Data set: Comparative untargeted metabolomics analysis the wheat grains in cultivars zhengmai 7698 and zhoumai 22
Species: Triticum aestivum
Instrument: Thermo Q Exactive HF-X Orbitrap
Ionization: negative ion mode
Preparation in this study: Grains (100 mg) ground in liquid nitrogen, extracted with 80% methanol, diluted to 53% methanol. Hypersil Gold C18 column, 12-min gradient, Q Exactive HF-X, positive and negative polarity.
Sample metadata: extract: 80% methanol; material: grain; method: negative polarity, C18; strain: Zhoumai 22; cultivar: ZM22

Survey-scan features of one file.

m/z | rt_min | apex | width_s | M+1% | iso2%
631.3319 | 5.94 | 4.7e6 | 8 | 33 | -
767.3716 | 5.94 | 4.1e6 | 21 | 37 | -
199.0971 | 5.94 | 3.9e6 | 4 | - | -
439.2809 | 5.94 | 3.2e6 | 4 | - | -
221.0790 | 5.94 | 3.2e6 | 4 | - | -
155.1069 | 5.94 | 2.4e6 | 3 | - | -
347.0330 | 5.94 | 2.2e6 | 32 | - | -
483.0287 | 5.94 | 1.6e6 | 39 | - | -
272.9801 | 5.94 | 1.6e6 | 11 | - | -
375.2760 | 5.95 | 6.5e6 | 11 | 29 | -
336.9924 | 5.95 | 5.0e6 | 52 | - | -
321.1556 | 5.95 | 2.2e6 | 3 | - | -
344.9809 | 5.95 | 1.7e6 | 13 | - | -
320.9815 | 5.95 | 1.6e6 | 18 | - | -
355.0201 | 5.96 | 8.6e6 | 31 | - | -
635.3270 | 5.96 | 1.7e6 | 3 | - | -
841.3454 | 5.96 | 1.6e6 | 3 | - | -
629.3158 | 5.96 | 1.6e6 | 3 | - | -
385.2234 | 5.96 | 1.3e6 | 11 | - | -
605.3185 | 5.97 | 4.9e6 | 11 | - | -
773.3585 | 5.97 | 4.9e6 | 7 | - | -
727.3530 | 5.97 | 3.6e6 | 8 | - | -
518.3055 | 5.97 | 3.5e6 | 18 | - | -
587.3056 | 5.97 | 3.3e6 | 16 | - | -
531.2813 | 5.97 | 3.1e6 | 26 | - | -
285.0163 | 5.97 | 3.1e6 | 45 | - | -
286.9766 | 5.97 | 2.6e6 | 4 | - | -
227.1287 | 5.97 | 1.8e6 | 5 | - | -
383.0146 | 5.98 | 6.5e6 | 39 | - | -
216.9888 | 5.98 | 6.4e6 | 29 | - | -
279.0063 | 5.98 | 6.0e6 | 41 | - | -
565.3234 | 5.98 | 5.0e6 | 9 | 29 | -
771.3432 | 5.98 | 4.9e6 | 6 | 41 | -
213.1128 | 5.98 | 4.7e6 | 4 | - | -
463.2189 | 5.98 | 4.4e6 | 5 | - | -
151.1119 | 5.98 | 4.3e6 | 4 | - | -
365.0237 | 5.98 | 4.2e6 | 41 | - | -
369.0354 | 5.98 | 3.9e6 | 27 | - | -
729.3684 | 5.98 | 3.6e6 | 7 | - | -
140.9947 | 5.98 | 3.6e6 | 39 | - | -
243.0055 | 5.98 | 3.0e6 | 42 | - | -
351.0447 | 5.98 | 2.1e6 | 24 | - | -
237.0149 | 5.98 | 1.8e6 | 40 | - | -
661.3452 | 5.98 | 1.5e6 | 8 | - | -
279.0257 | 5.98 | 1.3e6 | 4 | - | -
339.0077 | 5.99 | 8.6e6 | 38 | - | -
236.9953 | 5.99 | 8.0e6 | 26 | - | -
307.0013 | 5.99 | 7.0e6 | 52 | - | -
261.0156 | 5.99 | 3.1e6 | 42 | - | -
249.0152 | 5.99 | 2.6e6 | 37 | - | -
374.2633 | 5.99 | 2.5e6 | 8 | - | -
301.2021 | 5.99 | 2.3e6 | 8 | - | -
174.9977 | 5.99 | 2.2e6 | 7 | - | -
367.0393 | 5.99 | 2.0e6 | 28 | - | -
459.0475 | 5.99 | 1.5e6 | 15 | - | -
446.9911 | 5.99 | 1.5e6 | 8 | - | -
519.0105 | 5.99 | 1.3e6 | 5 | - | -
368.9987 | 6.00 | 5.7e6 | 47 | - | -
271.0614 | 6.00 | 4.3e6 | 4 | - | -
267.1239 | 6.00 | 3.4e6 | 5 | - | -
437.1819 | 6.00 | 3.1e6 | 8 | - | -
445.0314 | 6.00 | 3.1e6 | 42 | - | -
731.3477 | 6.00 | 2.0e6 | 6 | - | -
583.3105 | 6.00 | 1.7e6 | 5 | - | -
585.2904 | 6.00 | 1.6e6 | 9 | - | -
300.9917 | 6.01 | 6.4e6 | 48 | - | -
222.9993 | 6.01 | 5.4e6 | 42 | - | -
190.9279 | 6.01 | 2.9e6 | 36 | - | -
281.1759 | 6.01 | 2.9e6 | 4 | - | -
505.0326 | 6.01 | 1.6e6 | 29 | - | -
373.0107 | 6.02 | 9.9e6 | 35 | - | -
248.9955 | 6.02 | 7.5e6 | 28 | - | -
232.9841 | 6.02 | 5.3e6 | 43 | - | -
206.9878 | 6.02 | 5.3e6 | 14 | - | -
260.9963 | 6.02 | 5.1e6 | 28 | - | -
272.9968 | 6.02 | 5.1e6 | 42 | - | -
431.0150 | 6.02 | 3.9e6 | 62 | - | -
265.0103 | 6.02 | 3.8e6 | 49 | - | -
277.0102 | 6.02 | 3.5e6 | 39 | - | -
413.2164 | 6.02 | 2.2e6 | 5 | - | -
441.2474 | 6.02 | 1.6e6 | 5 | - | -
606.3222 | 6.02 | 1.6e6 | 8 | - | -
267.0259 | 6.02 | 1.5e6 | 26 | - | -
254.9862 | 6.03 | 6.7e6 | 28 | - | -
252.9904 | 6.03 | 5.6e6 | 37 | - | -
295.0008 | 6.03 | 5.3e6 | 40 | - | -
236.0960 | 6.03 | 3.4e6 | 4 | - | -
477.0378 | 6.03 | 2.3e6 | 44 | - | -
377.2803 | 6.03 | 2.1e6 | 4 | - | -
427.0404 | 6.03 | 2.0e6 | 31 | - | -
231.1600 | 6.03 | 1.8e6 | 6 | - | -
393.2748 | 6.03 | 1.6e6 | 7 | - | -
341.1097 | 6.03 | 1.6e6 | 4 | - | -
245.0206 | 6.03 | 1.4e6 | 21 | - | -
262.9945 | 6.04 | 6.3e6 | 39 | - | -
271.0007 | 6.04 | 4.5e6 | 41 | - | -
313.0101 | 6.04 | 4.0e6 | 50 | - | -
255.0058 | 6.04 | 4.0e6 | 42 | - | -
293.0036 | 6.04 | 3.9e6 | 49 | - | -
251.0112 | 6.04 | 3.0e6 | 33 | - | -
